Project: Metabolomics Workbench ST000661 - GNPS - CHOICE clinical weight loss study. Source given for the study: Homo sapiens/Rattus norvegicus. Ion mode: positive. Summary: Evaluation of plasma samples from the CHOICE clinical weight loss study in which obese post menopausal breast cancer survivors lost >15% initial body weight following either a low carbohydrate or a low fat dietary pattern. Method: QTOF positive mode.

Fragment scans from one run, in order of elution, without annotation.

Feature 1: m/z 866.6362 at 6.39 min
184.0730;14 808.5860;100
866.6381;13

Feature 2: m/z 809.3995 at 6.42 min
184.0738;100 185.0766;13
807.0243;6

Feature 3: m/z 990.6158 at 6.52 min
184.0734;12 796.5858;100
990.6157;27

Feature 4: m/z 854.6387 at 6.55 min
184.0735;13 796.5871;100
854.6483;25

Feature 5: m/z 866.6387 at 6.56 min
184.0735;14 808.5856;100
866.6404;12

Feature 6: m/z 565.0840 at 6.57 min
195.0362;29 268.9494;4
310.9949;8 329.0085;12
371.0536;100 565.0856;7

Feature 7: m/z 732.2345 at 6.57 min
184.0733;100 614.2014;8

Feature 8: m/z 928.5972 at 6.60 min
184.0733;12 734.5681;100
928.6005;29

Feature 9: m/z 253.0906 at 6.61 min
59.0650;42 116.9685;75
134.9802;11 152.9887;9
195.0360;100 253.0911;8

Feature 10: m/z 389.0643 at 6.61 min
116.9686;36 195.0360;100
371.0544;15 389.0654;6

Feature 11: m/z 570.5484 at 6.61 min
81.0738;4 135.1133;5
264.2702;39 282.2813;21
300.2880;10 369.3499;41
534.5242;73 534.5662;11
552.5313;79 552.5515;33
570.5421;100

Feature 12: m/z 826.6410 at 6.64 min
184.0724;20 766.1552;5
768.5905;100

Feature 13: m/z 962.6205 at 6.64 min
184.0731;13 768.5879;100
962.6147;13

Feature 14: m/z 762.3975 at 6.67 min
184.0738;100 185.0767;29
186.0782;10 760.5802;4

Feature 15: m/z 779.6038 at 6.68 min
478.3301;17 504.3392;8
504.3562;2 577.5208;9
594.5278;3 596.5352;15
609.5263;4 610.5145;8
638.5127;3 638.5323;6
651.4335;11 720.5306;39
744.6273;6 779.6029;100

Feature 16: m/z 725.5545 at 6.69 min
203.1814;6 266.2855;5
270.2300;4 361.2735;67
362.2779;100 364.2614;52
365.2652;37 484.2852;5
485.2840;8 583.5135;5
584.5125;42 707.5302;8

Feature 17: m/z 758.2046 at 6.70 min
184.0736;100 756.2773;7
758.2159;16

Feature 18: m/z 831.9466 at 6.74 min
184.0731;95 185.0754;11
787.5980;11 810.5992;94
811.6035;100

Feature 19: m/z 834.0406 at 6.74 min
184.0727;100 342.3147;5
506.3539;6 628.5402;8
649.5159;10 650.5179;67
773.5184;6 774.5077;43
831.9570;18 832.0133;9
832.5306;4

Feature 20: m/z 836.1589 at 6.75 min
125.0001;5 184.0734;100
185.0764;13

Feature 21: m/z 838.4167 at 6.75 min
167.0888;4 184.0737;100
185.0754;23 185.0831;10
186.0776;17 526.3260;12
527.3497;8 594.4104;6
653.5364;4

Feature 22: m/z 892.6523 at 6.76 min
184.0748;11 832.5641;7
834.6005;100 892.6531;22

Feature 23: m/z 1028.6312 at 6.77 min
184.0710;10 834.5340;5
834.6011;100 834.6322;18
1028.6317;25

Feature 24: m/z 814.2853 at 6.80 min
125.0004;10 184.0734;100
185.0762;31 186.0780;22
524.3741;4 810.5981;50

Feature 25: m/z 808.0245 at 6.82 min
125.0003;16 183.9903;4
184.0726;100 506.3624;5
524.3784;10 603.5229;6
603.5470;5 786.6002;78
787.6109;9

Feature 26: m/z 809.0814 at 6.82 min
125.0012;11 146.9805;15
184.0745;100 184.0935;29
185.0806;4 625.5056;58
625.5276;48 749.5100;100
749.5401;20 786.6235;9
788.6028;9 790.6066;5
806.0308;14

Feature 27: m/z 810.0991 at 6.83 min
125.0007;6 184.0740;100
808.0322;9

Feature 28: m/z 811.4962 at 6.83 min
125.0005;7 184.0741;100
185.0761;31 809.0309;14

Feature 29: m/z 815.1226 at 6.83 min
125.0037;9 184.0737;100
185.0779;45 186.0784;33
187.0797;5 812.0897;6
813.6031;44

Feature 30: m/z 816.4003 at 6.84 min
184.0732;94 186.0751;52
186.0924;8 757.5356;89
810.6509;50 811.6152;100

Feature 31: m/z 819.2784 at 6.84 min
184.0735;22 506.3582;4
810.6008;100

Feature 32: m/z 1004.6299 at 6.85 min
184.0730;11 810.6001;100
1004.6304;17

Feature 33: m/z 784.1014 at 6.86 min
125.0005;6 184.0737;100
185.0768;17 781.0985;7

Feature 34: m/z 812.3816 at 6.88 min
124.9999;4 184.0735;100
185.0764;21 186.0777;6
810.0267;5

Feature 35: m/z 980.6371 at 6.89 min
184.0734;11 786.6007;100
980.6304;21

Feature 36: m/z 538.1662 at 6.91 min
147.0647;11 148.0728;3
149.0424;2 149.0623;6
209.0261;5 221.0873;7
223.0770;5 250.9745;3
281.0528;37 282.0492;17
283.0485;45 299.0621;8
325.9857;3 326.9630;4
328.9715;7 341.0239;6
343.0261;2 416.0293;2
417.0345;10 417.0635;4
419.0327;3 505.1030;23
521.1370;35 538.1634;100

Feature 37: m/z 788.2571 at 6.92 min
125.0002;5 184.0738;100
185.0770;20

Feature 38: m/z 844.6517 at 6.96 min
184.0736;17 786.5986;100
844.6431;35

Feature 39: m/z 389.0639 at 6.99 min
116.9685;30 134.9788;5
195.0362;100 371.0544;12
389.0641;5

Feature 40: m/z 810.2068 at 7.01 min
184.0730;10 616.1772;100
810.2032;99

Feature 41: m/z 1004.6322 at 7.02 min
184.0728;14 810.6029;100
1004.6324;30

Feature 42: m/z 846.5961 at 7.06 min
146.9819;1 184.0740;7
489.2376;1 549.4913;1
641.5430;2 661.6092;2
663.5330;12 787.5247;12
788.6048;2 788.6492;1
834.6012;2 836.6164;4
837.6170;6 838.6243;6
839.6180;2 839.6576;1
846.6083;100

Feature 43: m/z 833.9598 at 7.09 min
86.1003;6 125.0029;7
184.0733;100 506.3575;5
628.5326;5 629.5197;11
650.4846;10 650.5189;81
773.4962;6 774.5125;82
774.5853;4 812.6183;59
813.6188;11

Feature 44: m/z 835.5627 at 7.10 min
184.0734;100 185.0762;9
630.5496;5 652.5346;18
776.5261;19

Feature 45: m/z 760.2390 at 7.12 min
184.0733;100 185.0765;5

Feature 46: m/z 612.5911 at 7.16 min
59.0650;14 59.0739;3
60.0789;2 264.2594;6
536.5066;2 553.5344;8
574.5016;4 574.5172;13
612.5994;100

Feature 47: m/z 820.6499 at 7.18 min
184.0738;22 762.6022;100

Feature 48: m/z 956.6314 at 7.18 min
184.0735;12 762.6001;100
956.6278;29

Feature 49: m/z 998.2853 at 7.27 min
266.9973;3 281.0528;5
297.0833;3 341.0251;14
355.0687;19 371.1014;28
429.0859;21 445.1192;13
503.1181;5 519.1212;3
575.5026;6 963.2236;3
963.2540;7 998.2859;100

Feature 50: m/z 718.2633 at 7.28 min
135.1177;14 245.2322;5
337.2728;100 339.2914;21
525.4611;7 599.5031;28

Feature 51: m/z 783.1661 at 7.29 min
125.0047;18 184.0747;85
184.0959;15 395.0690;33
589.0588;100 633.5172;14
